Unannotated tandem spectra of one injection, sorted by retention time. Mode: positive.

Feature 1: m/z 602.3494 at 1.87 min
mz_array: [129.101, 136.077, 189.123, 196.142, 197.130, 214.154, 224.136, 225.113, 242.151, 272.159, 290.170, 295.166, 300.151, 313.186, 361.208, 362.204, 584.335, 585.336]
intensity_array: [40, 39, 63, 36, 58, 47, 32, 27, 50, 36, 100, 27, 31, 40, 38, 30, 79, 32]

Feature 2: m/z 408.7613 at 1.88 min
mz_array: [120.079, 129.102, 130.051, 130.083, 136.075, 147.114, 159.108, 199.176, 217.079, 226.119, 227.175, 234.143, 245.098, 323.223, 345.179, 359.242, 363.179, 372.192]
intensity_array: [36, 100, 23, 27, 23, 21, 21, 23, 21, 23, 22, 41, 21, 25, 43, 21, 34, 23]

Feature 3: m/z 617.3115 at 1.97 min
mz_array: [114.054, 126.090, 129.103, 147.110, 148.120, 214.157, 240.135, 243.095, 245.079, 261.192, 303.164, 311.952, 358.124, 455.992, 477.988, 540.008, 558.018, 617.310]
intensity_array: [39, 56, 41, 36, 56, 36, 50, 60, 47, 35, 34, 35, 41, 37, 48, 84, 42, 100]

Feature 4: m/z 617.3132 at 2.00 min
mz_array: [129.103, 147.109, 187.103, 243.096, 245.079, 260.194, 343.194, 351.948, 357.166, 358.128, 359.125, 375.211, 455.983, 476.007, 492.356, 540.008, 558.017, 617.311]
intensity_array: [28, 31, 35, 38, 43, 33, 30, 28, 23, 35, 30, 26, 30, 26, 25, 34, 46, 100]

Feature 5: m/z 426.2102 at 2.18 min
mz_array: [102.054, 120.080, 127.087, 129.104, 136.075, 147.110, 158.090, 172.063, 172.108, 181.059, 215.135, 217.079, 237.123, 240.135, 244.165, 245.078, 265.115, 394.243]
intensity_array: [27, 28, 25, 21, 55, 45, 20, 27, 28, 52, 22, 55, 51, 19, 100, 21, 38, 19]

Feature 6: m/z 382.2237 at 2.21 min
mz_array: [102.057, 110.073, 120.083, 129.103, 143.113, 147.115, 156.076, 169.097, 169.134, 175.136, 186.124, 197.131, 210.139, 215.142, 269.155, 295.190, 313.197, 331.211]
intensity_array: [25, 88, 29, 100, 21, 24, 44, 27, 59, 23, 38, 38, 22, 64, 38, 26, 27, 30]

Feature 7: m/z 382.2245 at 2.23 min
mz_array: [110.072, 120.080, 129.102, 136.075, 155.121, 156.076, 158.090, 169.134, 175.121, 183.114, 186.125, 197.131, 215.139, 216.137, 251.148, 269.161, 281.160, 295.191]
intensity_array: [46, 27, 100, 20, 14, 75, 24, 33, 24, 16, 26, 24, 16, 15, 18, 26, 20, 13]

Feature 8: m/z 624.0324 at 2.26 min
mz_array: [393.972, 415.971, 455.985, 475.991, 477.991, 540.006, 558.013, 622.029, 624.031]
intensity_array: [3, 3, 4, 3, 4, 12, 5, 100, 3]

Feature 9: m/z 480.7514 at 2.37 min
mz_array: [110.074, 120.083, 129.067, 129.101, 130.051, 131.081, 185.095, 187.107, 195.107, 207.112, 216.099, 240.135, 268.119, 294.061, 310.102, 383.163, 456.211, 466.235]
intensity_array: [37, 40, 30, 51, 100, 28, 32, 35, 28, 28, 36, 40, 28, 31, 28, 28, 32, 34]

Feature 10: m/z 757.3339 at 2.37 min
mz_array: [129.063, 157.091, 213.081, 244.089, 244.134, 253.114, 283.105, 301.115, 313.147, 331.158, 352.121, 382.166, 400.188, 459.481, 538.241, 539.220, 564.262, 757.338]
intensity_array: [19, 18, 18, 36, 27, 22, 36, 24, 28, 25, 19, 22, 25, 18, 24, 21, 19, 100]

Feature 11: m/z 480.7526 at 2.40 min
mz_array: [120.082, 129.103, 130.048, 130.091, 136.074, 147.114, 159.097, 183.146, 185.098, 187.065, 195.113, 207.113, 209.098, 215.142, 218.148, 264.132, 392.214, 466.229]
intensity_array: [36, 51, 38, 26, 63, 38, 36, 31, 30, 29, 31, 100, 25, 41, 25, 26, 26, 28]

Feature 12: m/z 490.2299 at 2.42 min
mz_array: [102.057, 110.071, 129.105, 140.070, 168.070, 173.093, 175.118, 185.090, 197.131, 199.111, 201.123, 203.102, 215.136, 217.079, 217.118, 231.096, 255.110, 272.133]
intensity_array: [17, 18, 35, 25, 19, 27, 16, 27, 18, 17, 21, 100, 27, 19, 19, 31, 17, 20]

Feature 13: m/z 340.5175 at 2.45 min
mz_array: [103.057, 110.072, 120.080, 129.103, 130.053, 136.076, 147.112, 158.091, 162.052, 167.081, 175.120, 177.102, 183.148, 185.098, 215.140, 303.181, 306.117, 321.113]
intensity_array: [24, 53, 100, 47, 32, 39, 51, 41, 22, 22, 31, 24, 27, 22, 38, 30, 22, 24]

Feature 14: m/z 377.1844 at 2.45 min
mz_array: [104.052, 110.071, 120.081, 129.102, 136.076, 147.113, 156.078, 158.094, 159.089, 171.075, 175.119, 185.091, 195.111, 202.081, 217.084, 227.106, 255.143, 272.174]
intensity_array: [25, 54, 100, 61, 43, 48, 25, 35, 34, 33, 69, 25, 39, 30, 28, 27, 30, 45]

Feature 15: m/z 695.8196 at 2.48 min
mz_array: [129.103, 147.112, 168.063, 171.073, 183.148, 185.088, 201.090, 213.088, 230.146, 245.078, 248.160, 308.155, 309.150, 326.169, 540.311, 541.319, 628.966, 695.827]
intensity_array: [91, 29, 29, 30, 41, 96, 31, 100, 38, 36, 66, 36, 28, 55, 47, 39, 34, 45]

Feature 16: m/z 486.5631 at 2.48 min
mz_array: [120.080, 129.102, 155.085, 157.093, 158.092, 175.118, 177.101, 199.106, 203.103, 215.139, 227.061, 227.107, 240.102, 243.130, 255.142, 276.134, 343.207, 458.233]
intensity_array: [100, 21, 19, 22, 16, 39, 44, 21, 24, 18, 16, 17, 20, 17, 63, 20, 26, 21]

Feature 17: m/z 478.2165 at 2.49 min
mz_array: [110.070, 120.078, 129.102, 155.079, 157.100, 173.126, 175.117, 187.110, 195.080, 201.120, 217.083, 230.077, 244.138, 264.141, 272.130, 279.134, 292.140, 406.179]
intensity_array: [41, 22, 100, 23, 25, 22, 23, 21, 23, 22, 21, 22, 20, 41, 22, 48, 29, 20]

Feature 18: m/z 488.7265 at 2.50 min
mz_array: [115.088, 120.081, 121.084, 158.091, 173.054, 175.118, 177.100, 191.116, 205.097, 215.140, 244.092, 255.144, 272.170, 276.131, 288.080, 343.208, 344.211, 458.234]
intensity_array: [7, 100, 10, 8, 9, 18, 17, 9, 8, 7, 9, 40, 11, 11, 10, 35, 9, 14]

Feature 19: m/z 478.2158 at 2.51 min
mz_array: [110.071, 129.102, 136.077, 157.094, 167.088, 173.127, 175.120, 183.114, 185.057, 202.078, 235.069, 247.113, 248.114, 252.098, 264.145, 279.132, 292.140, 406.183]
intensity_array: [100, 78, 35, 50, 36, 37, 48, 37, 53, 25, 25, 31, 27, 41, 27, 72, 30, 25]

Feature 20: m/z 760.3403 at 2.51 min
mz_array: [129.102, 183.149, 185.094, 196.061, 213.087, 226.079, 230.154, 231.100, 243.109, 249.108, 298.173, 326.169, 377.201, 454.228, 460.172, 478.255, 589.263, 760.341]
intensity_array: [64, 42, 83, 42, 100, 30, 43, 33, 27, 54, 43, 82, 72, 35, 29, 38, 39, 80]

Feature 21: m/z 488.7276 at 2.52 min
mz_array: [120.081, 121.084, 158.092, 173.055, 175.118, 177.102, 191.116, 205.097, 244.091, 255.145, 272.171, 276.133, 288.081, 343.208, 344.211, 359.118, 458.233, 459.238]
intensity_array: [100, 7, 5, 5, 15, 14, 6, 7, 5, 33, 10, 12, 10, 27, 6, 5, 16, 4]

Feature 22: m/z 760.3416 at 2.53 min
mz_array: [101.071, 129.103, 148.060, 183.151, 185.092, 196.059, 213.087, 230.149, 249.106, 326.166, 343.195, 377.202, 425.127, 454.229, 478.254, 669.323, 703.337, 760.342]
intensity_array: [22, 65, 22, 24, 40, 28, 100, 45, 49, 47, 36, 28, 20, 29, 25, 19, 22, 73]

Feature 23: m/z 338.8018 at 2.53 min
mz_array: [110.072, 116.069, 120.081, 129.102, 130.086, 132.079, 136.077, 143.081, 158.092, 162.054, 175.119, 193.057, 207.111, 208.073, 243.094, 244.162, 255.143, 258.145]
intensity_array: [51, 18, 42, 33, 19, 23, 22, 38, 34, 26, 51, 25, 19, 19, 100, 21, 25, 27]

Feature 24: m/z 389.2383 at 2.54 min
mz_array: [110.071, 120.081, 129.066, 129.103, 136.075, 149.025, 159.112, 167.080, 169.096, 173.127, 175.120, 187.142, 196.090, 201.124, 255.145, 258.145, 352.189, 369.222]
intensity_array: [28, 24, 17, 42, 18, 16, 33, 17, 17, 100, 26, 15, 17, 33, 22, 15, 17, 23]

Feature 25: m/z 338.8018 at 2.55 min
mz_array: [110.072, 120.079, 129.102, 143.081, 147.112, 158.093, 159.087, 170.058, 175.119, 188.070, 217.083, 230.085, 234.090, 243.093, 255.147, 265.087, 272.168, 331.107]
intensity_array: [37, 72, 36, 21, 25, 22, 23, 18, 68, 20, 17, 24, 17, 100, 22, 20, 21, 22]

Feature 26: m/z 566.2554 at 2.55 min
mz_array: [102.054, 110.070, 129.101, 130.084, 136.074, 155.081, 173.131, 187.106, 189.088, 195.114, 201.087, 215.139, 230.111, 257.124, 309.127, 337.197, 423.201, 493.259]
intensity_array: [38, 41, 25, 24, 40, 37, 23, 23, 26, 21, 100, 60, 22, 28, 26, 26, 25, 23]

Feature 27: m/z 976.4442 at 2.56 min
mz_array: [130.097, 157.106, 255.141, 272.170, 302.148, 304.906, 326.194, 343.211, 344.217, 377.218, 384.157, 389.163, 458.232, 502.179, 587.602, 848.344, 974.490, 976.448]
intensity_array: [3, 3, 2, 3, 3, 2, 3, 20, 4, 2, 2, 2, 4, 2, 2, 2, 2, 100]

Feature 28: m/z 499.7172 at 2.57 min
mz_array: [120.080, 127.086, 129.101, 136.076, 157.098, 159.081, 172.106, 175.119, 187.108, 201.085, 217.092, 251.099, 272.171, 313.183, 314.168, 343.206, 469.214, 499.718]
intensity_array: [68, 35, 53, 58, 37, 40, 39, 100, 37, 35, 32, 33, 39, 38, 35, 88, 58, 82]

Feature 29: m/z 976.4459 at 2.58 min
mz_array: [175.118, 227.096, 255.148, 272.173, 273.186, 326.201, 343.208, 344.211, 353.190, 458.231, 532.221, 533.236, 534.213, 539.250, 706.300, 913.619, 960.421, 976.446]
intensity_array: [3, 3, 9, 3, 3, 3, 11, 6, 3, 4, 4, 3, 3, 3, 3, 3, 3, 100]

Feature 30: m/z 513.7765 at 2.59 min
mz_array: [110.071, 120.082, 129.104, 130.085, 136.075, 155.082, 171.108, 185.164, 199.105, 201.124, 209.091, 213.159, 238.118, 244.165, 255.144, 258.144, 343.671, 444.245]
intensity_array: [18, 21, 19, 23, 19, 17, 26, 100, 17, 20, 27, 33, 16, 21, 27, 30, 23, 20]

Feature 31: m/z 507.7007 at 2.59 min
mz_array: [110.070, 120.081, 129.102, 141.066, 147.077, 147.116, 156.075, 175.119, 185.120, 203.102, 212.141, 217.079, 245.118, 259.090, 298.143, 459.170, 477.681, 485.173]
intensity_array: [48, 28, 100, 28, 27, 42, 27, 33, 26, 34, 27, 43, 39, 27, 27, 35, 33, 31]

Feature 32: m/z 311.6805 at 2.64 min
mz_array: [103.055, 120.081, 121.085, 128.106, 129.102, 130.086, 147.113, 165.101, 166.104, 173.128, 174.131, 186.091, 239.149, 240.135, 242.081, 257.160, 258.145, 276.135]
intensity_array: [5, 100, 8, 14, 33, 21, 12, 38, 6, 72, 8, 11, 7, 11, 8, 21, 29, 6]

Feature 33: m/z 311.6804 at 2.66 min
mz_array: [103.054, 120.081, 121.083, 128.106, 129.102, 130.085, 147.112, 165.100, 173.128, 186.090, 195.114, 222.122, 239.150, 240.134, 242.078, 257.159, 258.144, 259.108]
intensity_array: [7, 100, 9, 11, 27, 16, 11, 25, 54, 13, 10, 8, 7, 9, 11, 25, 27, 7]

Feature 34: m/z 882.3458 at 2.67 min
mz_array: [199.107, 207.110, 227.103, 235.107, 371.159, 372.153, 399.157, 407.157, 458.187, 476.196, 477.202, 633.261, 634.246, 648.247, 777.300, 778.303, 864.334, 882.342]
intensity_array: [9, 19, 25, 10, 18, 10, 10, 13, 16, 100, 22, 13, 11, 13, 13, 9, 10, 93]

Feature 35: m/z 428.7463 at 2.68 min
mz_array: [110.071, 120.079, 129.101, 136.075, 141.103, 143.118, 145.097, 147.112, 157.130, 169.133, 171.110, 173.092, 175.118, 183.150, 185.128, 211.142, 215.139, 417.241]
intensity_array: [27, 26, 40, 23, 23, 27, 100, 26, 28, 24, 25, 100, 54, 51, 43, 26, 31, 23]

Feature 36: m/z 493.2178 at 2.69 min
mz_array: [110.070, 129.065, 129.102, 130.085, 136.075, 147.112, 171.073, 181.061, 190.064, 201.032, 218.057, 230.079, 240.132, 258.144, 276.154, 332.130, 333.086, 439.217]
intensity_array: [34, 36, 26, 38, 100, 41, 22, 23, 23, 24, 28, 31, 39, 56, 30, 23, 31, 31]

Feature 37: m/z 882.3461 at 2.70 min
mz_array: [199.104, 207.111, 227.101, 235.106, 244.129, 284.122, 353.143, 371.151, 407.153, 458.187, 476.198, 477.200, 504.212, 633.252, 690.285, 691.273, 777.298, 882.344]
intensity_array: [16, 26, 39, 13, 11, 17, 12, 13, 11, 16, 100, 25, 11, 19, 11, 12, 16, 89]

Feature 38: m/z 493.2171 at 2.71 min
mz_array: [102.054, 110.070, 129.064, 129.102, 130.085, 136.075, 147.114, 199.071, 201.124, 216.096, 218.059, 229.026, 258.143, 265.116, 277.151, 316.059, 333.088, 439.213]
intensity_array: [18, 20, 20, 44, 29, 100, 28, 21, 25, 27, 21, 18, 50, 20, 21, 27, 26, 18]

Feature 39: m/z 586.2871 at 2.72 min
mz_array: [104.054, 110.072, 129.102, 130.086, 155.093, 189.070, 249.097, 257.159, 258.145, 266.124, 285.155, 288.133, 323.143, 332.192, 422.214, 520.254, 553.252, 586.288]
intensity_array: [23, 100, 37, 20, 73, 23, 30, 18, 29, 59, 20, 21, 27, 21, 24, 21, 29, 60]

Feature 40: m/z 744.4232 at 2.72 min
mz_array: [126.090, 197.128, 214.154, 242.146, 254.146, 272.158, 313.189, 325.186, 331.199, 343.195, 379.195, 396.220, 414.231, 432.243, 549.299, 655.369, 726.401, 744.424]
intensity_array: [69, 31, 53, 66, 36, 59, 31, 47, 35, 52, 31, 51, 37, 37, 33, 46, 42, 100]

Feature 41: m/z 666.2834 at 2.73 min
mz_array: [147.073, 167.080, 189.123, 203.102, 231.100, 240.098, 241.080, 244.091, 258.108, 284.121, 413.166, 488.198, 489.214, 510.179, 517.723, 528.197, 545.223, 622.026]
intensity_array: [34, 32, 50, 58, 64, 51, 30, 28, 30, 33, 39, 60, 30, 40, 28, 43, 40, 100]

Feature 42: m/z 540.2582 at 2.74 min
mz_array: [136.075, 155.083, 166.048, 172.107, 175.118, 183.075, 200.103, 201.124, 233.093, 247.107, 265.119, 272.133, 293.112, 343.172, 360.200, 408.140, 473.283, 474.289]
intensity_array: [100, 28, 34, 30, 44, 52, 92, 17, 17, 47, 21, 29, 20, 17, 31, 40, 50, 23]

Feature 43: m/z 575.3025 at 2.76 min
mz_array: [129.102, 147.111, 173.127, 185.164, 186.167, 187.107, 189.087, 213.159, 215.137, 217.082, 234.145, 272.087, 290.096, 304.112, 333.211, 432.287, 488.161, 506.172]
intensity_array: [12, 12, 12, 100, 20, 14, 18, 27, 10, 29, 33, 21, 23, 10, 22, 12, 19, 21]

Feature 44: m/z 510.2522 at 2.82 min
mz_array: [129.102, 143.118, 145.061, 147.113, 157.061, 157.097, 175.071, 203.065, 240.136, 258.145, 259.101, 260.087, 276.156, 327.165, 345.173, 355.155, 373.168, 447.218]
intensity_array: [46, 26, 20, 31, 83, 20, 58, 100, 37, 42, 22, 95, 22, 37, 39, 35, 28, 46]

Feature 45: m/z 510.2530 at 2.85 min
mz_array: [110.073, 129.104, 143.119, 147.113, 157.060, 175.070, 187.106, 203.067, 215.138, 240.132, 244.092, 258.144, 260.088, 276.157, 327.166, 345.178, 355.162, 447.220]
intensity_array: [38, 77, 35, 47, 65, 55, 24, 74, 35, 46, 23, 46, 100, 24, 45, 27, 29, 32]

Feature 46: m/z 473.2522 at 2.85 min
mz_array: [110.071, 120.080, 129.102, 131.993, 136.076, 173.126, 175.119, 197.128, 205.009, 215.139, 217.082, 219.025, 243.135, 269.124, 286.151, 287.131, 374.212, 403.227]
intensity_array: [58, 42, 58, 37, 60, 45, 100, 85, 41, 88, 60, 47, 37, 41, 46, 40, 67, 66]

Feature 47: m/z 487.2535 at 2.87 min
mz_array: [102.056, 104.053, 120.079, 129.102, 146.063, 147.113, 173.093, 174.058, 175.120, 187.105, 199.108, 201.084, 227.101, 240.135, 275.205, 303.102, 304.105, 355.193]
intensity_array: [47, 52, 29, 75, 78, 28, 49, 100, 27, 28, 59, 31, 64, 53, 56, 71, 30, 33]

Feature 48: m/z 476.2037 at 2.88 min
mz_array: [115.085, 129.101, 131.994, 136.075, 149.021, 173.128, 175.118, 185.164, 201.124, 215.139, 219.025, 227.101, 229.011, 232.092, 240.134, 269.122, 304.161, 403.228]
intensity_array: [29, 29, 47, 27, 33, 42, 78, 28, 55, 43, 96, 28, 43, 34, 37, 50, 70, 100]

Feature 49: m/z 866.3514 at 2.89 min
mz_array: [199.108, 207.113, 227.101, 235.106, 245.185, 246.185, 284.123, 285.121, 355.161, 407.154, 460.204, 461.202, 527.205, 622.020, 633.257, 743.300, 761.307, 866.351]
intensity_array: [21, 33, 54, 16, 41, 15, 24, 16, 24, 20, 100, 27, 21, 33, 19, 18, 44, 79]

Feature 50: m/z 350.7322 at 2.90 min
mz_array: [102.054, 110.070, 120.081, 129.101, 130.085, 136.074, 141.065, 143.081, 143.117, 144.138, 147.110, 159.077, 173.133, 185.164, 187.071, 189.159, 201.122, 229.115]
intensity_array: [18, 40, 41, 39, 86, 18, 19, 26, 67, 17, 21, 24, 23, 100, 31, 72, 34, 32]

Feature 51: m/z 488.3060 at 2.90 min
mz_array: [102.054, 104.053, 110.072, 120.082, 129.065, 129.102, 146.062, 158.092, 173.127, 174.059, 185.125, 187.107, 195.085, 199.106, 227.105, 240.134, 255.147, 275.207]
intensity_array: [66, 47, 42, 61, 52, 100, 47, 44, 71, 54, 42, 42, 64, 75, 53, 51, 46, 58]

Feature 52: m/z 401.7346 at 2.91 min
mz_array: [110.071, 120.078, 127.085, 129.100, 136.076, 141.101, 155.079, 159.092, 159.109, 169.096, 170.059, 186.124, 187.086, 201.121, 227.102, 229.153, 241.129, 258.158]
intensity_array: [54, 54, 67, 79, 50, 75, 48, 69, 42, 56, 47, 100, 57, 40, 48, 43, 56, 69]

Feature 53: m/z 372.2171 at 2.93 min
mz_array: [102.057, 110.071, 120.082, 129.102, 136.075, 143.117, 147.113, 158.091, 173.128, 174.133, 175.120, 186.123, 209.131, 215.137, 229.153, 248.161, 266.123, 345.213]
intensity_array: [13, 41, 17, 99, 38, 20, 17, 12, 100, 13, 16, 39, 13, 13, 78, 16, 15, 21]

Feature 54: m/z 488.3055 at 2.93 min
mz_array: [102.057, 110.071, 120.080, 127.084, 129.101, 136.075, 143.119, 146.064, 147.112, 155.080, 173.091, 173.127, 175.119, 199.108, 201.124, 231.099, 255.141, 303.100]
intensity_array: [42, 46, 49, 47, 100, 63, 63, 84, 45, 48, 65, 67, 63, 56, 53, 46, 68, 47]

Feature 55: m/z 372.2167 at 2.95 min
mz_array: [102.057, 110.072, 120.080, 129.102, 130.101, 136.076, 143.116, 147.112, 155.090, 157.096, 173.127, 175.117, 186.125, 199.107, 201.124, 215.137, 229.154, 230.157]
intensity_array: [14, 38, 23, 97, 12, 18, 11, 14, 17, 16, 100, 24, 23, 12, 20, 11, 61, 12]

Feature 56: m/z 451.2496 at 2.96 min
mz_array: [110.072, 129.102, 135.066, 136.075, 147.112, 159.094, 173.095, 173.128, 187.091, 190.075, 201.123, 203.121, 230.116, 235.092, 237.126, 239.108, 240.132, 263.136]
intensity_array: [29, 82, 23, 100, 32, 29, 31, 37, 30, 30, 23, 24, 25, 29, 33, 23, 23, 26]

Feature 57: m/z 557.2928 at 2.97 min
mz_array: [110.070, 120.079, 129.101, 130.052, 158.089, 159.111, 175.118, 187.109, 199.071, 203.104, 226.153, 230.147, 255.144, 256.164, 272.170, 443.181, 555.277, 555.321]
intensity_array: [14, 14, 35, 19, 19, 38, 20, 20, 15, 13, 13, 14, 77, 18, 23, 14, 36, 100]

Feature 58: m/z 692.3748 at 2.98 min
mz_array: [102.056, 129.102, 141.102, 169.096, 213.087, 240.134, 241.082, 259.092, 311.173, 337.186, 342.129, 343.133, 360.138, 408.225, 413.164, 471.327, 479.259, 499.305]
intensity_array: [13, 21, 20, 84, 28, 83, 39, 22, 18, 23, 100, 24, 32, 21, 39, 25, 25, 18]

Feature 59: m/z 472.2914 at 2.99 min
mz_array: [110.073, 120.080, 129.102, 130.051, 136.075, 155.079, 156.078, 172.079, 173.128, 175.118, 183.112, 187.144, 199.181, 214.187, 215.138, 233.149, 258.145, 403.230]
intensity_array: [32, 30, 100, 20, 19, 16, 17, 19, 28, 28, 17, 18, 23, 17, 25, 23, 19, 18]

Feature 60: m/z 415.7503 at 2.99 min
mz_array: [110.070, 120.081, 129.102, 132.075, 136.075, 138.090, 143.116, 157.101, 159.093, 173.127, 181.056, 184.106, 185.090, 187.107, 195.083, 209.136, 213.086, 313.185]
intensity_array: [86, 92, 52, 40, 100, 35, 67, 40, 49, 69, 38, 41, 53, 47, 36, 38, 39, 35]

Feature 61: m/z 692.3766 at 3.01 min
mz_array: [129.100, 130.050, 141.102, 169.097, 195.075, 213.090, 240.133, 241.081, 241.136, 259.092, 337.189, 342.128, 360.144, 408.223, 413.164, 479.261, 690.322, 690.384]
intensity_array: [23, 21, 38, 58, 14, 19, 59, 29, 14, 13, 16, 100, 15, 18, 42, 13, 13, 16]

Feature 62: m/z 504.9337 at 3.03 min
mz_array: [102.056, 129.102, 147.112, 157.099, 183.148, 185.091, 187.143, 193.134, 195.077, 212.101, 215.139, 216.133, 221.127, 258.142, 266.149, 291.133, 308.161, 387.184]
intensity_array: [29, 100, 29, 25, 38, 24, 22, 36, 45, 21, 25, 38, 29, 24, 28, 26, 22, 22]

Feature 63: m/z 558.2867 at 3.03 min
mz_array: [102.055, 129.103, 157.097, 169.133, 183.149, 185.090, 195.076, 197.127, 203.102, 215.136, 216.133, 223.107, 230.113, 231.095, 240.132, 258.141, 313.190, 387.194]
intensity_array: [33, 100, 32, 35, 36, 53, 32, 41, 95, 38, 45, 37, 53, 45, 38, 33, 40, 30]

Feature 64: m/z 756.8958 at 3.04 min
mz_array: [129.101, 169.101, 186.078, 195.078, 197.132, 212.100, 240.133, 266.148, 276.152, 300.125, 307.173, 308.160, 313.188, 325.184, 533.256, 560.815, 595.308, 756.895]
intensity_array: [24, 22, 24, 26, 20, 45, 35, 35, 27, 37, 34, 58, 21, 100, 34, 20, 25, 89]

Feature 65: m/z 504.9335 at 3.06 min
mz_array: [102.053, 110.071, 129.101, 136.076, 143.119, 147.115, 155.081, 183.149, 187.072, 195.074, 199.108, 215.137, 240.134, 258.146, 266.148, 276.155, 291.134, 308.160]
intensity_array: [39, 32, 100, 45, 39, 42, 39, 35, 47, 41, 37, 53, 34, 45, 42, 60, 37, 36]

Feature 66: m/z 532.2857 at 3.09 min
mz_array: [102.054, 110.071, 120.080, 129.103, 136.074, 155.082, 173.092, 173.127, 183.148, 185.092, 187.143, 195.112, 201.123, 215.137, 216.095, 217.115, 244.163, 266.117]
intensity_array: [29, 31, 30, 89, 37, 37, 49, 87, 36, 37, 34, 34, 44, 39, 59, 30, 100, 33]

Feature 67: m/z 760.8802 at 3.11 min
mz_array: [141.103, 169.096, 240.134, 241.080, 259.092, 324.117, 337.187, 342.128, 343.133, 360.140, 408.222, 413.165, 431.176, 444.245, 479.260, 545.797, 612.334, 613.341]
intensity_array: [14, 31, 42, 30, 20, 15, 14, 100, 17, 31, 16, 49, 20, 33, 13, 19, 32, 16]

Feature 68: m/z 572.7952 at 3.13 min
mz_array: [102.056, 110.073, 129.102, 155.082, 169.096, 173.092, 173.129, 185.126, 187.144, 201.124, 214.120, 215.139, 227.105, 228.133, 230.112, 240.133, 365.673, 504.233]
intensity_array: [41, 40, 54, 48, 45, 37, 53, 42, 45, 75, 100, 60, 31, 33, 33, 32, 34, 30]

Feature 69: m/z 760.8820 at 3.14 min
mz_array: [130.047, 169.096, 213.087, 240.132, 241.081, 259.092, 298.142, 311.170, 342.129, 343.133, 360.140, 408.222, 413.166, 431.174, 444.247, 545.807, 612.332, 613.330]
intensity_array: [17, 37, 31, 34, 14, 15, 15, 20, 100, 21, 18, 21, 38, 26, 37, 14, 22, 16]

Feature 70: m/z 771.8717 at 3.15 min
mz_array: [155.083, 169.095, 203.107, 213.092, 215.138, 240.135, 241.078, 259.092, 316.114, 324.123, 342.131, 343.196, 360.135, 413.168, 430.197, 444.255, 769.380, 771.877]
intensity_array: [28, 26, 29, 27, 29, 32, 52, 31, 21, 25, 96, 25, 27, 63, 30, 28, 25, 100]

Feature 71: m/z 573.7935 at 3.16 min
mz_array: [110.070, 129.102, 130.086, 146.064, 147.114, 173.127, 174.059, 187.105, 214.120, 226.119, 239.150, 240.136, 244.090, 244.129, 257.162, 258.143, 357.176, 573.794]
intensity_array: [25, 100, 23, 29, 35, 26, 47, 24, 28, 25, 28, 33, 28, 37, 27, 44, 23, 52]

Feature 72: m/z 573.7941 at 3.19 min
mz_array: [110.071, 120.080, 129.103, 146.065, 147.111, 159.091, 173.128, 183.113, 187.108, 208.108, 217.077, 244.094, 244.126, 245.074, 258.146, 275.171, 357.180, 573.787]
intensity_array: [40, 36, 100, 40, 46, 33, 33, 32, 43, 43, 34, 54, 37, 33, 35, 40, 43, 50]

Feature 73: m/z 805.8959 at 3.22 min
mz_array: [169.095, 203.104, 213.089, 240.133, 241.082, 259.094, 298.137, 342.127, 360.138, 413.166, 414.169, 431.182, 472.275, 590.811, 591.313, 640.367, 641.355, 711.394]
intensity_array: [38, 19, 27, 20, 21, 28, 45, 100, 28, 77, 25, 29, 39, 33, 26, 47, 18, 32]

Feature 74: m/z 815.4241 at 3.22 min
mz_array: [197.129, 258.108, 286.141, 300.155, 329.175, 332.140, 342.130, 357.174, 371.193, 413.168, 442.231, 470.257, 472.278, 541.294, 610.317, 709.345, 726.374, 815.430]
intensity_array: [25, 25, 56, 28, 28, 26, 48, 100, 71, 31, 33, 53, 28, 54, 30, 25, 41, 62]

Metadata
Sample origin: Mus musculus
Mass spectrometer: maXis
Preparation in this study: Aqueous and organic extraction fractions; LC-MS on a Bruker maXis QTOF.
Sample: extract: aqueous
Dataset: Mouse dataset
